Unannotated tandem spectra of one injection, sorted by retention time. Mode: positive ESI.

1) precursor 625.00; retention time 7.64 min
strong (>30%): 135.0809 149.0241 201.0469 207.0657 265.1084 288.2690 298.2533 300.2690 312.2689 322.1794 333.2030 335.2188 611.3044
medium (5-30%): 84.9601 91.0545 124.0773 279.0938 286.2533 314.2842 351.2066 607.3753 612.3084

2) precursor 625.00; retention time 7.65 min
strong (>30%): 135.0805 149.0237 201.0476 207.0667 265.1086 279.0943 288.2688 298.2533 300.2691 312.2688 333.2038 335.2192 607.3766 611.3044
medium (5-30%): 84.9602 91.0550 124.0780 266.1917 286.2534 314.2845 322.1782 351.2096

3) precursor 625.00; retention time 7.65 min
strong (>30%): 135.0813 149.0235 201.0471 207.0656 265.1082 279.0948 298.2534 300.2690 312.2689 333.2034 335.2190 607.3767 611.3055
medium (5-30%): 84.9598 91.0545 229.0494 266.1916 286.2537 288.2696 301.2722 322.1780 351.2113

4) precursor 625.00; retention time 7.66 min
strong (>30%): 149.0236 207.0657 229.0490 265.1081 298.2541 300.2687 312.2688 333.2035 335.2191
medium (5-30%): 84.9597 91.0544 135.0811 201.0469 266.1894 279.0941 286.2533 288.2692 301.2724 314.2847 413.1247 607.3786 611.3044

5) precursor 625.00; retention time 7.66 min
strong (>30%): 149.0236 207.0656 229.0508 265.1080 288.2690 298.2535 300.2689 312.2686 333.2033 335.2185
medium (5-30%): 84.9599 91.0545 107.0856 135.0816 201.0464 279.0942 286.2535 314.2845 413.1234 536.3192 607.3781 611.3044

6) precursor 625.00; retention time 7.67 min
strong (>30%): 149.0239 201.0471 207.0654 229.0498 265.1081 298.2537 300.2686 312.2688 333.2036 335.2192 413.1238
medium (5-30%): 84.9599 91.0545 279.0943 282.2217 286.2541 288.2689 301.2733 314.2845 319.1898 536.3182 607.3776

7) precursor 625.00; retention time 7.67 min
strong (>30%): 149.0236 207.0660 229.0514 288.2690 298.2536 300.2693 312.2689 333.2037 335.2187 413.1231
medium (5-30%): 84.9602 91.0548 201.0470 265.1068 279.0946 301.2737 314.2854 319.1889 387.2312 397.1862 429.1208 536.3201

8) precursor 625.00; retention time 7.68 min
strong (>30%): 149.0233 201.0462 207.0661 229.0511 265.1070 279.0947 288.2693 298.2533 300.2686 312.2687 333.2035 335.2187 387.2334 413.1237
medium (5-30%): 84.9596 123.0807 286.2542 314.2841 319.1888 375.2163 397.1843 429.1210

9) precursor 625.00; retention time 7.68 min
strong (>30%): 149.0241 207.0661 229.0521 298.2535 300.2688 312.2690 333.2032 335.2192 387.2338 413.1243
medium (5-30%): 84.9598 91.0546 201.0466 265.1072 279.0942 288.2679 301.2723 314.2832 319.1881 375.2158 397.1854 429.1215

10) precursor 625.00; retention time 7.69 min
strong (>30%): 149.0236 207.0661 229.0519 265.1074 298.2541 300.2691 312.2693 329.1377 333.2036 335.2191 387.2343 413.1228
medium (5-30%): 84.9605 201.0472 277.1785 279.0938 288.2687 314.2845 319.1886 375.2171 397.1863 399.2004

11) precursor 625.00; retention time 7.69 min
strong (>30%): 207.0661 300.2690 312.2685 329.1362 335.2192 387.2336
medium (5-30%): 84.9600 91.0547 105.0336 149.0237 201.0466 229.0520 265.1080 279.0937 288.2690 298.2538 314.2839 330.1397 333.2038 372.2439 399.2002 413.1229

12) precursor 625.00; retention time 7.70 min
strong (>30%): 300.2691 329.1367
medium (5-30%): 77.0393 84.9600 91.0548 105.0338 149.0238 201.0466 207.0661 229.0506 265.1078 279.0944 288.2693 298.2527 312.2695 330.1401 333.2046 335.2202 372.2440 387.2339 399.1998 413.1243

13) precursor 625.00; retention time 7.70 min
strong (>30%): 329.1367
medium (5-30%): 77.0389 91.0544 105.0339 149.0239 201.0473 207.0660 229.0492 265.1071 279.0945 288.2690 298.2533 300.2690 312.2697 314.2852 330.1398 333.2042 335.2187 372.2435 399.2001 413.1243 435.2378

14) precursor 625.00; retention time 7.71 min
strong (>30%): 329.1365
medium (5-30%): 77.0388 105.0339 128.0620 207.0660 300.2690 312.2688 330.1399 399.1996
weak (<5%): 91.0546 141.0704 149.0239 154.0776 169.1018 201.0477 229.0510 265.1081 279.0940 435.2370

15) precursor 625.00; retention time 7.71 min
strong (>30%): 329.1364
medium (5-30%): 77.0389 105.0337 141.0702 207.0656 300.2687 312.2690 323.1470 330.1395
weak (<5%): 128.0618 154.0771 169.1014 399.1995

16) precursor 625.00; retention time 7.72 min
strong (>30%): 329.1366
medium (5-30%): 77.0391 105.0339 128.0628 141.0701 169.1016 300.2691 312.2690 323.1476 330.1400
weak (<5%): 91.0546 154.0771 207.0654

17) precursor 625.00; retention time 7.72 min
strong (>30%): 329.1364
medium (5-30%): 77.0387 105.0338 141.0700 154.0777 169.1008 300.2689 312.2694 323.1473 330.1397
weak (<5%): 91.0545 128.0620 153.0698 207.0661

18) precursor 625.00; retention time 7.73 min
strong (>30%): 329.1364
medium (5-30%): 77.0389 91.0543 105.0338 128.0621 141.0702 154.0772 169.1014 207.0659 300.2688 312.2688 323.1471 330.1400
weak (<5%): 115.0546 153.0700 314.2847 399.1996

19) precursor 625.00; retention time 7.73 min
strong (>30%): 329.1364
medium (5-30%): 77.0391 91.0547 105.0339 128.0619 141.0705 154.0777 169.1013 207.0661 300.2691 312.2693 323.1472 330.1402 399.1997
weak (<5%): 115.0547 149.0240 153.0697 201.0474 265.1085 279.0943 314.2845 398.2414

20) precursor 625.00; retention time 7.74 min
strong (>30%): 329.1366
medium (5-30%): 77.0389 91.0545 105.0341 115.0548 128.0626 141.0704 149.0233 154.0775 169.1018 201.0473 207.0661 265.1084 279.0938 300.2692 312.2692 314.2849 323.1475 330.1406 398.2426 399.2001 617.1866

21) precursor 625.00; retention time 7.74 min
strong (>30%): 329.1363 399.1997
medium (5-30%): 77.0387 84.9602 91.0546 105.0339 141.0704 149.0240 169.1015 201.0462 207.0662 229.0506 265.1072 279.0948 288.2696 300.2690 312.2688 314.2843 323.1460 330.1400 333.2032 617.1853

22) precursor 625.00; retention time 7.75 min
strong (>30%): 300.2692 312.2692 329.1365 399.1989
medium (5-30%): 84.9600 91.0543 105.0338 149.0240 201.0478 207.0661 265.1080 279.0938 288.2691 314.2845 323.1474 330.1393 333.2036 335.2198 435.2621 536.3191 569.1995 617.1848

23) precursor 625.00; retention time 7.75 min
strong (>30%): 201.0471 207.0654 265.1084 279.0938 300.2688 312.2690 329.1367 399.1998 536.3191 569.2006 617.1842
medium (5-30%): 84.9600 91.0548 105.0339 149.0240 288.2685 302.2873 314.2855 323.1469 333.2041 335.2192 435.2615

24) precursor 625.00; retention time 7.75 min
strong (>30%): 201.0474 207.0657 265.1082 279.0945 300.2694 312.2690 314.2850 329.1371 333.2036 399.2004 536.3199 569.2000 617.1846
medium (5-30%): 84.9599 91.0548 149.0235 282.2228 288.2691 298.2537 302.2866 335.2203 435.2635

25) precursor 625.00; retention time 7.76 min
strong (>30%): 84.9602 149.0240 201.0468 207.0655 219.1748 265.1078 279.0939 300.2690 302.3030 312.2695 314.2854 333.2045 335.2187 399.1995 536.3201 569.2008 617.1841
medium (5-30%): 91.0548 288.2695 329.1371 431.2591 435.2655

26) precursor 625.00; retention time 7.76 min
strong (>30%): 201.0470 207.0661 219.1747 265.1081 279.0941 288.2688 300.2693 302.3027 312.2692 314.2843 333.2037 335.2192 399.1996 431.2602 536.3207 569.2004 617.1847
medium (5-30%): 84.9602 91.0543 149.0237 298.2539 313.1425

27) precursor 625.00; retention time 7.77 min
strong (>30%): 207.0657 219.1749 265.1074 279.0941 300.2689 302.3040 312.2688 333.2047 399.1983 431.2598 569.1996 617.1853
medium (5-30%): 84.9600 91.0548 149.0237 201.0472 288.2689 298.2541 303.3087 313.1431 314.2845 335.2180

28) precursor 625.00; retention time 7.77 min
strong (>30%): 207.0654 265.1080 300.2689 302.3041 312.2688 333.2029 431.2610 617.1843
medium (5-30%): 84.9602 91.0545 149.0238 201.0469 219.1752 279.0935 288.2695 298.2532 313.1422 314.2839 335.2190 391.2460 399.1992 569.1987

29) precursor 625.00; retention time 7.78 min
strong (>30%): 149.0235 201.0472 207.0659 265.1078 300.2690 302.3031 312.2695 314.2852 333.2038 335.2196 431.2602 617.1846
medium (5-30%): 84.9596 91.0546 219.1756 279.0936 288.2693 298.2533 313.1432 391.2461 399.2007 569.2010

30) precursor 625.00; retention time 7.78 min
strong (>30%): 84.9602 149.0238 201.0475 207.0659 265.1081 279.0934 300.2692 302.3031 312.2686 314.2839 329.1369 333.2036 335.2194 431.2599 617.1845
medium (5-30%): 91.0550 288.2691 298.2542 313.1419 391.2435 399.1998 423.2000

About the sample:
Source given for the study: cover crops
Study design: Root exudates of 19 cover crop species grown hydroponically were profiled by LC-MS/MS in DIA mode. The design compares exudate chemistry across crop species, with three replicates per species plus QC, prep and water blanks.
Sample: method: UPLC T3 column, positive mode, Q-TOF DIA; material: root exudate; setting: hydroponic
Dataset: CoverCrop RootExudates LCMS/MS DIA
Tags: cover crops, root exudates
